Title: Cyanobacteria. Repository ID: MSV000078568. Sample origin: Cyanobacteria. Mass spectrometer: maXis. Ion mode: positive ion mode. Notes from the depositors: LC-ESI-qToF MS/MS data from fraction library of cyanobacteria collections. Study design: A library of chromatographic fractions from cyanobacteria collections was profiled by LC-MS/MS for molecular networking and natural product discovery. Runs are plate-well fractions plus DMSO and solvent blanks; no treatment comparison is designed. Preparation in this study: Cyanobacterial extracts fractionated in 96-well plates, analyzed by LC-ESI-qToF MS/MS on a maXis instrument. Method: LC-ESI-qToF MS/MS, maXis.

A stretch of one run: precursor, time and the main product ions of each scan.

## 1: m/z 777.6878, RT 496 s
(175.1154,11);(223.0994,10);(247.0436,10);(268.1003,10);(285.2417,13);(313.2723,18);(317.7785,10);(387.2508,12);(389.2644,24);(469.2847,16);(507.4090,10);(522.2983,11);(524.2254,13);(536.4354,11);(553.3250,16);(601.4430,13);(632.2578,12);(642.1378,10);(650.3757,100);(651.3851,24);(652.3919,18);(709.0057,11);(713.4421,11);(730.0565,10);(732.7633,11);(757.5146,12);(774.4974,11);(775.4692,17)

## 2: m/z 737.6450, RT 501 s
(203.0490,19);(211.2083,22);(259.2091,21);(263.1284,20);(285.2377,81);(293.1713,17);(307.2263,18);(313.2733,28);(347.2489,30);(369.0996,20);(393.2923,18);(439.3410,30);(462.1846,18);(481.1971,61);(482.2090,29);(492.9678,18);(496.2913,18);(497.3094,100);(498.3040,24);(515.3143,18);(519.4058,18);(553.2441,22);(574.4678,44);(577.4415,41);(697.3188,23);(735.3608,34);(735.4368,23);(735.5276,40)

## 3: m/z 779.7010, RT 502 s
(111.0828,14);(121.0335,9);(123.0846,9);(184.0695,9);(186.1351,9);(210.1449,9);(227.1333,9);(288.9183,9);(291.0971,9);(313.2660,9);(333.2032,8);(365.2587,10);(396.1234,8);(469.2761,32);(470.2818,16);(498.9020,9);(507.4040,10);(535.4017,10);(537.1971,8);(551.2812,13);(552.2912,12);(619.4525,10);(621.4731,10);(650.3729,29);(651.3824,24);(669.4164,9);(747.5216,9);(777.4753,100)

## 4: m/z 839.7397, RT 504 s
(227.0496,22);(301.0871,51);(315.1091,25);(331.1886,39);(373.1158,40);(377.2719,34);(385.1843,31);(386.1825,27);(423.2636,21);(497.3068,100);(498.3126,28);(569.3270,61);(627.3710,22);(639.4111,27);(669.4172,21);(670.4357,23);(681.4259,35);(682.4140,21);(734.4559,22);(735.4634,82);(736.4706,32);(737.4734,36);(775.4571,51);(793.4742,23);(795.4614,22);(805.5065,72);(806.5154,23);(822.5005,23)

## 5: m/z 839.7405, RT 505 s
(301.0906,45);(313.2744,21);(373.1095,49);(377.2707,14);(383.1700,14);(385.1808,19);(387.1219,14);(495.2835,14);(497.3064,68);(498.3103,19);(499.2559,15);(513.2755,22);(513.3071,14);(549.2593,17);(569.3265,48);(570.3281,14);(598.3774,14);(639.4102,17);(669.4100,14);(670.4250,14);(681.4182,33);(735.4648,18);(736.4683,23);(775.4707,21);(793.4706,18);(805.5071,100);(806.5102,54);(837.4922,14)

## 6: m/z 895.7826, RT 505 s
(158.9597,57);(163.1109,56);(200.9538,52);(220.1436,53);(271.1362,57);(287.9518,54);(315.2291,81);(335.1829,58);(349.1841,54);(370.7191,73);(386.2885,62);(422.2266,52);(451.2483,64);(462.7802,52);(470.2800,58);(493.3708,59);(499.9045,52);(519.1119,58);(553.2606,80);(559.4152,54);(583.2482,57);(635.2147,70);(696.4241,100);(777.4622,52);(823.5289,95);(841.5580,60);(850.5321,84);(886.0122,54)

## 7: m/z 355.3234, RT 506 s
(72.1060,56);(119.0850,87);(131.0828,73);(133.0976,79);(145.0940,65);(169.1843,56);(211.1529,66);(220.9296,100);(225.9264,82);(226.1657,74);(282.1801,87);(287.1922,65);(288.9352,77);(290.0796,66);(307.2687,79);(313.2938,68);(314.2490,65);(353.2824,73)

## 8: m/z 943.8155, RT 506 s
(183.0882,33);(207.1386,34);(257.0561,28);(347.0898,36);(348.0992,40);(463.1463,30);(477.1524,33);(519.3613,45);(523.1911,31);(566.3943,39);(583.2415,38);(591.2279,39);(631.3234,57);(663.4403,39);(681.4118,37);(703.3477,100);(717.3636,43);(759.4089,35);(760.4193,41);(814.4614,36);(827.4773,36);(832.4851,44);(846.4702,67);(855.4690,86);(856.4614,35);(867.6290,30);(925.5541,34);(941.5185,34)

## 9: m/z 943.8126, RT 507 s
(158.9622,19);(271.0935,17);(285.1157,13);(301.0257,15);(319.0929,14);(347.0923,16);(533.2181,20);(545.2054,18);(557.8927,13);(577.1998,15);(583.2486,20);(631.2782,13);(631.3236,27);(632.3336,14);(657.2836,15);(681.4514,13);(703.3395,37);(717.3484,14);(763.4843,13);(806.8046,14);(813.4521,17);(813.4636,16);(815.4661,17);(844.4753,20);(855.4670,100);(856.4681,31);(858.7176,14);(925.5540,29)

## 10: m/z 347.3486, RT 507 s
(119.0843,10);(133.0952,11);(141.9734,10);(189.1662,9);(189.9086,9);(239.2330,9);(239.2747,11);(267.1697,8);(285.2198,9);(303.2393,12);(330.1418,8);(342.1107,13);(345.1154,11);(345.2367,100)

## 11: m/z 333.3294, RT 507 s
(95.0859,33);(105.0739,33);(123.1243,26);(135.1115,23);(137.1312,29);(149.0295,28);(174.0903,25);(179.1836,31);(188.1658,24);(219.2027,39);(219.8690,30);(239.2363,100);(240.2391,26);(262.1683,26);(331.2201,59)

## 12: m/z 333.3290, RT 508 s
(111.1170,60);(125.1286,96);(149.0565,45);(151.1555,79);(173.1283,56);(213.1442,55);(218.0174,58);(238.2175,55);(239.2370,100);(248.2093,46);(249.0753,45);(267.1864,78);(269.1938,45);(278.0177,49);(291.2266,46);(299.8363,67);(331.0958,32);(331.2206,63)

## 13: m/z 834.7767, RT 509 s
(107.0866,13);(137.0942,11);(215.1476,12);(257.2433,11);(313.2716,43);(345.1729,11);(357.2057,13);(359.1527,11);(359.2960,11);(423.2049,11);(425.1773,29);(468.3734,11);(475.3211,11);(493.1681,11);(497.3084,19);(498.3053,13);(514.3947,11);(569.3311,22);(603.4364,11);(605.4911,11);(612.4540,11);(655.4901,11);(669.3997,13);(681.4193,100);(682.4211,23);(775.4821,18);(793.4802,21);(794.4719,16)

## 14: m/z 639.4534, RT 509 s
(269.1731,26);(285.2411,29);(307.2233,50);(451.2141,36);(452.2179,23);(465.2316,17);(466.2295,39);(467.2336,14);(479.3701,38);(492.2209,18);(493.2247,21);(493.2594,25);(494.2640,22);(503.2434,21);(521.2551,27);(523.2403,22);(524.2352,22);(537.2491,19);(538.2564,100);(539.2614,47);(540.2698,14);(547.2322,25);(548.2438,13);(565.2464,49);(566.2482,18);(577.2798,14);(621.2781,20);(623.4086,26)

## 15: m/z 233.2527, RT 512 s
(93.0748,25);(105.0677,29);(117.0680,25);(131.0833,33);(133.1002,29);(135.0775,43);(135.1160,22);(136.0870,26);(136.1195,28);(145.0988,36);(147.0817,26);(147.1152,22);(149.0978,75);(149.1328,100);(150.1393,22);(151.1137,29);(159.1142,50);(163.1163,31);(173.1309,26);(177.1226,30);(184.1127,27);(187.1467,34);(189.1634,25);(190.1691,43);(205.1929,66);(215.1778,94);(216.1173,32);(217.1863,29)

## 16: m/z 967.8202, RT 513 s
(138.9243,58);(157.0437,56);(186.1487,52);(196.9765,53);(235.1222,59);(291.1955,59);(300.1563,58);(314.2782,44);(334.2452,55);(347.1010,51);(352.0976,46);(391.8143,48);(411.2590,45);(443.3867,46);(452.1530,45);(551.6499,47);(603.0297,45);(659.3611,83);(660.3677,100);(661.2599,57);(664.4603,47);(681.4062,45);(698.2184,51);(774.1511,52);(806.4767,67);(806.5276,73);(852.6074,45);(965.5506,61)

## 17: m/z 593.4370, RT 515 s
(431.1874,5);(446.2095,3);(447.2157,10);(448.2217,5);(459.2170,6);(460.2237,19);(461.2309,20);(462.2362,9);(473.2324,4);(492.2470,4);(505.2215,16);(506.2254,6);(519.2330,4);(520.2399,3);(533.2537,100);(534.2576,37);(535.2585,9);(564.2364,6);(565.2783,7);(578.2497,4)

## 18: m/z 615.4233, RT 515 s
(105.0697,10);(158.9645,9);(189.9275,8);(190.8968,8);(260.1743,10);(286.1276,9);(301.1393,8);(305.1686,8);(305.9094,10);(307.2277,31);(313.2757,9);(328.2604,8);(333.2421,38);(334.2425,13);(450.1281,9);(510.2026,24);(525.2284,8);(539.2413,100);(539.3209,8);(540.2417,28);(541.2504,10);(569.3381,9);(583.2275,12);(583.3825,9);(584.2310,14);(612.2729,8);(613.3368,12);(613.4733,35)

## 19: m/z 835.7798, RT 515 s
(98.8517,32);(184.0747,32);(199.0848,41);(266.1102,40);(280.1810,33);(313.2716,76);(331.1871,37);(385.3029,33);(395.2758,38);(434.7389,34);(441.2352,33);(457.2017,42);(479.3729,65);(497.3086,100);(524.1556,33);(554.6304,33);(569.3410,40);(609.1329,33);(654.3477,33);(669.4274,42);(672.4001,44);(679.4126,88);(790.4962,38);(793.4659,75);(794.4750,53);(795.5113,38);(805.5028,98);(806.5031,86)

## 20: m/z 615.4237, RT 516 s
(109.1013,7);(165.1265,6);(191.1030,7);(207.1440,12);(226.9467,10);(235.1351,8);(237.1492,8);(267.1694,7);(307.2285,17);(333.2381,17);(334.2415,8);(374.2550,7);(381.2515,8);(441.3021,7);(445.1519,7);(491.2773,7);(510.1986,15);(515.2917,6);(529.3161,7);(539.2409,100);(540.2430,31);(557.9673,7);(595.4984,7);(612.3754,7);(612.5902,8);(613.3444,10);(613.4659,34);(615.4251,12)

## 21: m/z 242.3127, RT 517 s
(95.0846,5);(97.0656,5);(97.1040,5);(107.0854,13);(109.1013,13);(111.1169,9);(112.0831,6);(121.0992,19);(122.1037,7);(125.1008,8);(125.1332,5);(135.1152,19);(136.1190,5);(137.1299,11);(139.1103,8);(141.1281,5);(149.1321,10);(153.1257,8);(153.1666,6);(171.1359,5);(177.1625,100);(178.1672,19);(185.1592,5);(187.0972,5);(195.1745,58);(196.1786,15);(223.1044,5);(226.1923,5)

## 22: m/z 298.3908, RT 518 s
(89.0588,8);(109.0992,7);(130.1184,9);(153.1284,8);(158.1477,10);(159.0799,8);(174.1452,9);(177.1092,10);(179.0103,7);(189.1621,8);(199.0652,8);(207.1755,8);(211.1323,7);(213.0420,7);(216.1861,10);(228.2314,100);(229.2331,20);(230.2365,10);(231.0966,7);(239.2375,10);(241.2168,8);(250.9340,8);(256.2605,7);(257.2398,8);(265.2572,9);(269.1927,24);(278.2026,11);(279.1964,12)

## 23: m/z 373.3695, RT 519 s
(151.1086,69);(157.1016,71);(165.1245,69);(175.0339,69);(218.1226,68);(228.2379,66);(233.1946,69);(245.1023,82);(254.1499,100);(273.1480,66);(285.8483,81);(291.1918,63);(299.2053,58);(304.9072,48);(307.7149,68);(316.1527,58);(324.2064,60);(325.1816,71);(329.1660,63);(329.2461,58);(332.2878,52);(359.1857,87);(370.1211,56);(371.2619,60);(371.3356,56)

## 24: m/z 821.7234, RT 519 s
(175.0762,38);(182.0474,41);(185.0467,55);(203.1029,40);(243.0847,47);(251.1394,39);(279.1621,43);(313.0926,47);(371.2052,41);(375.1799,65);(385.1729,52);(485.2335,41);(497.3068,100);(498.3198,50);(567.2821,42);(570.3259,49);(574.2485,36);(585.4302,37);(626.4531,42);(681.4178,70);(682.4236,93);(734.4492,87);(735.4271,58);(736.4767,37);(737.4643,49);(775.4473,53);(777.4724,38);(803.4793,53)

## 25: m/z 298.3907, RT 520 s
(63.9240,13);(88.0720,15);(95.0858,17);(102.0929,20);(144.1318,13);(153.0201,14);(158.1552,16);(184.1125,18);(184.8882,18);(192.1856,13);(195.0624,18);(195.1402,15);(203.1086,18);(228.2314,100);(229.2340,16);(234.9085,19);(235.9099,15);(237.1584,20);(241.2175,16);(245.1459,13);(257.2476,18);(260.2003,20);(269.1930,38);(270.2028,16);(274.0860,14);(278.6942,19);(278.8304,25);(280.7008,18)

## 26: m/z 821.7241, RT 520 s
(138.1396,35);(145.0530,67);(145.1033,35);(185.0461,30);(220.9381,31);(241.0754,31);(243.0816,30);(259.0810,33);(274.1618,31);(285.2402,54);(293.1646,31);(301.0860,34);(311.2574,35);(347.1801,49);(373.1274,48);(497.2538,33);(497.3029,77);(498.3091,100);(565.2503,39);(569.3315,48);(681.4122,42);(734.4565,32);(735.4493,35);(738.4844,36);(745.4764,34);(775.4525,72);(776.4676,38);(817.5003,45)

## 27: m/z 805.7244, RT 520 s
(98.8794,30);(125.0904,34);(129.0674,34);(135.0882,31);(147.1093,33);(155.0699,32);(178.0877,29);(229.0412,32);(235.1220,32);(299.0848,35);(311.1696,29);(311.2083,32);(325.1761,30);(334.2104,32);(337.2694,30);(349.2448,30);(353.3006,31);(413.2261,30);(424.2564,30);(437.2068,32);(443.1768,31);(495.2921,100);(496.2973,34);(533.4030,34);(603.4543,36);(625.4354,72);(707.4546,32);(803.4959,40)

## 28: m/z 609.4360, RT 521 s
(157.0887,12);(197.0576,11);(210.1709,12);(233.1403,15);(263.1811,12);(351.1277,14);(385.1840,12);(427.8633,12);(435.2126,13);(436.2158,21);(448.1848,13);(463.2124,30);(477.2216,38);(478.2297,30);(484.2379,12);(501.2204,13);(521.2753,15);(522.2347,22);(532.2439,15);(535.2379,16);(536.2467,15);(550.2547,100);(551.2538,36);(552.2627,15);(561.3480,13);(591.2320,13);(607.3395,12);(607.5437,13)

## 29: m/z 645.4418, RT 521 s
(135.0745,30);(165.1273,31);(187.0893,38);(191.1400,34);(195.1350,32);(219.0202,29);(220.9390,32);(258.7580,37);(279.1366,34);(280.1115,31);(287.2499,34);(288.0903,34);(291.1957,30);(307.2273,84);(335.1975,29);(363.2820,33);(365.2417,33);(537.2245,100);(538.2367,31);(539.2339,33);(545.3311,29);(555.2473,40);(581.2205,36);(601.2699,42);(608.4318,30);(625.4315,50);(642.5679,34);(643.4059,49)

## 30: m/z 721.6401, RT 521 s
(215.0073,62);(231.1393,85);(235.1620,62);(307.2307,64);(313.2657,59);(352.1613,60);(359.1259,60);(362.0126,60);(403.2442,60);(413.1539,60);(415.2801,59);(468.2325,63);(469.2712,100);(470.2843,60);(475.1817,66);(493.3796,59);(496.2434,60);(519.1346,75);(523.8331,66);(564.4781,67);(579.4012,71);(613.3400,59);(641.4083,66);(657.3705,71);(703.3810,67);(710.2211,59);(717.4594,75);(719.2807,59)

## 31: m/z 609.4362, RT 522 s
(251.2022,4);(333.2402,4);(407.2241,5);(435.2149,18);(436.2216,6);(449.2347,8);(450.2406,13);(463.2125,22);(464.2127,6);(465.2234,3);(477.2288,27);(478.2340,19);(479.2397,6);(503.2479,5);(521.2152,8);(522.2195,6);(533.2532,7);(534.2574,5);(535.2313,12);(536.2416,14);(537.2419,7);(549.2380,6);(550.2571,100);(551.2596,68);(552.2582,10);(565.2798,7);(584.4186,5);(591.2552,6)

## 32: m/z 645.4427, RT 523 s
(118.9475,26);(184.0344,21);(198.0364,21);(271.2933,22);(301.2081,61);(302.2214,24);(308.1611,28);(342.1475,24);(350.1923,20);(365.3042,24);(381.0926,22);(482.2080,30);(519.2794,21);(522.1940,30);(527.2319,21);(533.2619,22);(537.2239,100);(538.2278,53);(539.2651,34);(555.2335,24);(581.2170,49);(584.4072,21);(602.4109,35);(607.4255,35);(625.4577,34);(628.2692,27);(631.4636,20);(641.3726,23)

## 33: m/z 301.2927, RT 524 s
(123.1165,6);(137.0939,5);(140.1151,6);(145.1202,5);(151.1465,9);(158.1178,5);(165.1270,5);(187.1463,6);(187.1699,11);(188.9390,5);(189.1605,11);(207.1729,6);(208.1793,6);(215.1851,6);(222.2286,7);(237.2291,5);(239.2374,10);(240.2405,28);(253.2150,9);(254.2199,7);(257.1918,6);(257.2480,42);(258.2505,100);(259.2525,20);(275.2604,7);(276.2619,21);(299.1116,8);(299.2056,5)

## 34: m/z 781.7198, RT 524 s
(273.1839,21);(285.2415,12);(297.1326,10);(307.1953,15);(313.2718,35);(335.2198,26);(347.2180,12);(365.2373,12);(467.3800,11);(469.2744,87);(470.2763,20);(479.0889,10);(497.3062,10);(510.3895,10);(551.2900,17);(553.2988,39);(602.4427,13);(603.4589,84);(604.4684,37);(619.4597,15);(621.4703,66);(622.4761,20);(623.4763,12);(667.3950,12);(670.4458,11);(777.4689,36);(778.4824,27);(779.4913,100)

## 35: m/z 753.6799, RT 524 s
(285.2458,14);(301.0916,41);(321.2047,17);(335.1923,14);(373.1105,39);(401.2990,18);(429.1728,14);(441.2441,54);(442.2464,16);(457.2091,25);(513.2682,56);(514.2851,21);(527.2755,17);(569.3369,23);(613.3652,17);(616.3403,20);(656.4011,14);(665.3887,100);(666.3941,46);(667.4037,25);(671.3356,14);(694.5112,15);(735.4613,50);(737.4664,23);(749.4676,19);(751.3262,16);(751.4666,22);(751.4890,15)

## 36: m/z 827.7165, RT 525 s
(150.1270,17);(243.0798,13);(285.2448,15);(301.0896,21);(313.2750,16);(419.7400,13);(491.2539,13);(497.3059,24);(519.2948,15);(521.3016,19);(569.3341,19);(572.3250,14);(599.4227,14);(619.3085,14);(653.4324,13);(680.4350,19);(681.4178,31);(682.4232,42);(683.4310,16);(696.4327,17);(721.4656,18);(722.4444,25);(723.4582,13);(805.5031,13);(806.5073,16);(823.5150,94);(824.5222,100);(825.5284,100)

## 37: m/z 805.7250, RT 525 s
(145.0508,18);(185.0428,24);(285.2399,15);(311.2514,14);(313.1988,29);(314.2742,16);(331.1900,27);(333.1996,18);(423.2617,14);(495.2928,86);(496.2993,15);(497.3054,97);(498.3124,26);(549.2621,14);(551.2797,34);(551.4316,22);(625.3809,14);(643.4528,17);(681.4230,24);(695.4349,15);(718.4379,14);(736.4319,14);(758.4493,19);(802.4780,29);(802.5531,15);(803.4924,100);(803.5510,58);(803.6338,29)

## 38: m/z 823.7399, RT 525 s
(185.0393,4);(243.0836,4);(313.2723,9);(315.1019,5);(331.1886,4);(347.1798,9);(348.1791,6);(349.1961,6);(443.1955,5);(497.3073,32);(498.3137,13);(565.2596,7);(567.2732,7);(569.3345,5);(669.4188,5);(681.4208,25);(682.4189,4);(695.4332,4);(709.4506,6);(721.4548,19);(722.4564,7);(735.4631,4);(775.4641,9);(776.4662,5);(777.4704,9);(806.5121,7);(807.5051,4);(821.5006,100)

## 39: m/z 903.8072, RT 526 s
(239.1118,14);(277.2170,21);(296.1503,17);(381.2405,12);(465.2277,11);(503.2430,35);(521.2526,17);(533.3820,24);(537.2485,34);(538.2546,100);(539.2604,31);(561.4589,12);(565.2413,59);(566.2452,16);(579.4586,16);(580.2924,14);(580.4675,15);(581.2780,23);(607.2470,62);(608.2603,24);(611.4633,24);(624.2552,20);(625.2632,90);(626.2689,39);(627.2921,15);(649.3244,16);(886.5776,12);(901.5206,13)

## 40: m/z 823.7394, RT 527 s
(163.1108,12);(177.0564,13);(301.1845,12);(301.2259,12);(333.1930,12);(343.1198,12);(347.1773,15);(375.1649,13);(446.4337,12);(463.2536,21);(497.3054,47);(498.3070,14);(547.3568,12);(581.4216,12);(595.3242,12);(625.3843,12);(681.4168,15);(696.4346,12);(700.4527,11);(721.4449,29);(722.4628,22);(777.4739,55);(778.4787,34);(779.4824,25);(807.4302,12);(809.5084,18);(819.5487,16);(821.5021,100)

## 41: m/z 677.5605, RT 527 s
(120.0024,57);(141.9449,68);(155.0923,74);(191.1087,81);(245.1523,61);(257.1886,72);(260.8104,65);(301.0429,57);(313.2091,71);(331.2345,64);(333.2386,69);(334.1525,61);(337.2149,57);(363.7257,72);(369.2606,58);(380.2704,58);(397.2369,81);(414.3517,67);(476.1622,56);(510.8752,61);(546.7861,74);(565.2839,100);(573.3339,68);(586.3193,74);(616.2209,57);(631.4535,60);(632.1037,68);(675.4385,100)

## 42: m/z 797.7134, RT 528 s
(145.0459,56);(153.0946,63);(201.0072,70);(201.0383,60);(231.1180,57);(236.1577,60);(251.1738,56);(275.1712,56);(285.2343,95);(301.0858,56);(310.2440,62);(313.2712,60);(315.1242,54);(339.1632,83);(364.2415,91);(395.2366,59);(469.2806,64);(507.3973,55);(517.2545,64);(524.4067,54);(539.1773,54);(565.3054,56);(576.4016,55);(599.3753,78);(637.4844,54);(661.1099,62);(709.4135,100);(794.4424,77)

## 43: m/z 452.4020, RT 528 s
(110.9507,15);(128.9772,22);(132.0473,17);(166.9837,19);(182.0558,16);(200.1957,25);(256.1240,16);(272.2316,23);(291.9126,18);(295.0692,21);(305.2108,16);(307.2269,18);(315.1597,17);(328.2640,71);(329.1628,20);(329.2784,17);(330.2674,22);(336.2160,28);(338.9054,15);(360.2278,20);(372.2186,28);(387.2786,17);(391.2122,17);(392.2580,100);(393.2601,17);(406.7360,16);(409.2601,19);(449.2831,20)

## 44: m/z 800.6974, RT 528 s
(153.0898,40);(155.1172,37);(179.1357,34);(187.1111,37);(231.1363,63);(297.1682,34);(312.2662,41);(313.2745,33);(331.1889,37);(339.1691,99);(364.2468,100);(373.1021,43);(381.2483,56);(397.2173,37);(452.2859,59);(454.2671,36);(459.2269,85);(460.2216,59);(460.2642,41);(469.2672,52);(493.2848,34);(559.4261,40);(613.3660,77);(614.3737,45);(711.4219,50);(797.3656,36);(797.4304,40);(797.5001,47)

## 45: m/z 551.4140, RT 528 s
(123.0988,25);(243.0881,31);(252.1652,23);(286.2391,22);(288.1747,26);(303.1736,24);(308.1309,23);(333.2477,24);(375.1844,22);(397.2337,100);(397.4315,24);(397.7274,30);(398.2253,30);(420.2214,26);(433.2265,25);(434.2482,38);(435.2471,23);(447.2542,37);(449.2056,29);(463.2156,40);(464.2169,39);(494.1844,23);(513.0095,34);(520.8180,28);(522.2262,22);(542.7830,25);(548.8030,27);(549.2930,25)

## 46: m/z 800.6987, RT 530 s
(137.0171,17);(144.9909,18);(161.1347,23);(179.1064,17);(235.1567,20);(259.1614,18);(273.1384,18);(285.2350,27);(294.2357,22);(313.2715,47);(314.2771,29);(331.1875,17);(339.1690,100);(342.2249,19);(364.2463,61);(375.3037,18);(452.2783,37);(459.2254,90);(460.2314,35);(477.2407,22);(529.0146,18);(613.3580,64);(677.3816,18);(709.4151,28);(717.4105,18);(734.4570,19);(779.4921,19);(798.5135,22)

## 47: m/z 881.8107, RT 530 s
(376.2779,3);(392.2607,17);(452.2797,100);(453.2805,44);(454.2804,7);(455.2809,4);(457.2950,3)

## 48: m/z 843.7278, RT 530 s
(97.0617,7);(177.0856,7);(226.9444,12);(288.9205,7);(297.0446,8);(313.2729,11);(333.2067,8);(374.2444,8);(432.9200,8);(452.2805,19);(453.2454,7);(497.3085,23);(498.3096,12);(583.4373,9);(584.3593,7);(779.4865,10);(789.5031,7);(806.5092,8);(807.5240,100);(808.5280,31);(809.4427,10);(809.5154,17);(810.4543,13);(810.5267,12);(839.4984,11);(841.5278,8);(841.5505,11);(841.5597,26)

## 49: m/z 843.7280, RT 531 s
(189.0867,4);(298.1737,4);(313.2723,9);(314.2777,4);(315.1912,4);(325.2352,6);(333.2024,4);(477.1394,4);(497.3097,22);(503.8605,4);(552.2934,5);(583.4267,6);(611.3795,4);(627.4744,5);(667.4484,4);(670.4540,4);(688.0132,4);(789.5029,8);(790.5077,4);(805.5003,5);(806.5153,5);(807.5223,100);(808.5283,36);(809.5331,10);(810.5410,4);(828.7452,4);(840.5137,5);(841.5619,9)

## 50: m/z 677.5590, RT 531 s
(149.0901,10);(156.9664,7);(185.0940,7);(205.0844,8);(231.0786,8);(245.0868,10);(249.1124,9);(263.1356,7);(267.2769,8);(273.1448,11);(283.0997,8);(295.1612,9);(303.2657,10);(325.1093,8);(351.2862,100);(352.2869,19);(353.3307,9);(365.3097,8);(372.2259,8);(391.2786,9);(436.2547,8);(464.3067,10);(565.2493,8);(591.2603,9);(596.7862,8);(661.3962,9);(661.4422,8);(675.4554,13)

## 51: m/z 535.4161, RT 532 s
(405.2061,7);(419.1881,6);(419.2214,7);(420.2285,6);(433.2022,19);(434.2448,30);(435.2550,65);(436.2564,15);(447.2178,68);(448.2202,23);(448.2584,7);(461.2307,14);(462.2378,8);(463.2839,7);(464.2891,6);(506.2311,25);(507.2742,100);(508.2771,34);(520.2450,9);(533.2550,36)
